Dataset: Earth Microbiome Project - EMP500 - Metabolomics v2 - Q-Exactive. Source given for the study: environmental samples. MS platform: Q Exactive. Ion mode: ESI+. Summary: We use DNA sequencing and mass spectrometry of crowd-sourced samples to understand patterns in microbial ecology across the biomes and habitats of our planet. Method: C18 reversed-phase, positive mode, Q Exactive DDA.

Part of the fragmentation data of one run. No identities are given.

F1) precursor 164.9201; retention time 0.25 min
<peaks>
[62.9821,508]
[164.9199,999]
</peaks>

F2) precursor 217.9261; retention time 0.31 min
<peaks>
[80.9480,999]
[90.9768,141]
[91.9801,140]
[93.0424,121]
[172.9990,66]
[201.0304,207]
</peaks>

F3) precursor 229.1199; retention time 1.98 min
<peaks>
[70.0654,375]
[86.0965,301]
[116.0706,460]
[229.1196,999]
</peaks>

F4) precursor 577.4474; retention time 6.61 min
<peaks>
[70.0654,999]
[112.0869,209]
[577.4474,115]
</peaks>

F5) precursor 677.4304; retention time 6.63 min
<peaks>
[60.0561,97]
[72.0811,122]
[114.1026,108]
[131.1291,999]
</peaks>

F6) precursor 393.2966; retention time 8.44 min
<peaks>
[57.0703,62]
[69.0702,120]
[81.0700,41]
[83.0859,46]
[91.8679,92]
[95.0852,49]
[109.1012,51]
[123.1166,42]
[125.0571,56]
[149.1326,39]
[159.1171,52]
[179.1835,31]
[184.0730,73]
[205.0983,41]
[393.2965,999]
</peaks>

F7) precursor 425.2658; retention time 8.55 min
<peaks>
[57.0702,358]
[69.0701,999]
[81.0700,951]
[83.0855,439]
[93.0704,299]
[95.0855,717]
[107.0852,325]
[109.1012,628]
[121.1009,274]
[123.1164,582]
[137.1319,281]
[159.1161,330]
[173.0961,492]
[191.1069,546]
[273.0225,270]
[296.8717,290]
[407.3279,618]
</peaks>

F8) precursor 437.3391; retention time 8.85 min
<peaks>
[61.0167,825]
[95.0857,882]
[96.8894,729]
[97.1013,857]
[112.9415,903]
[229.0752,870]
[237.1275,925]
[281.1076,915]
[314.8883,918]
[435.2166,999]
</peaks>

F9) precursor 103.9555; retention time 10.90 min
<peaks>
[62.9295,999]
</peaks>
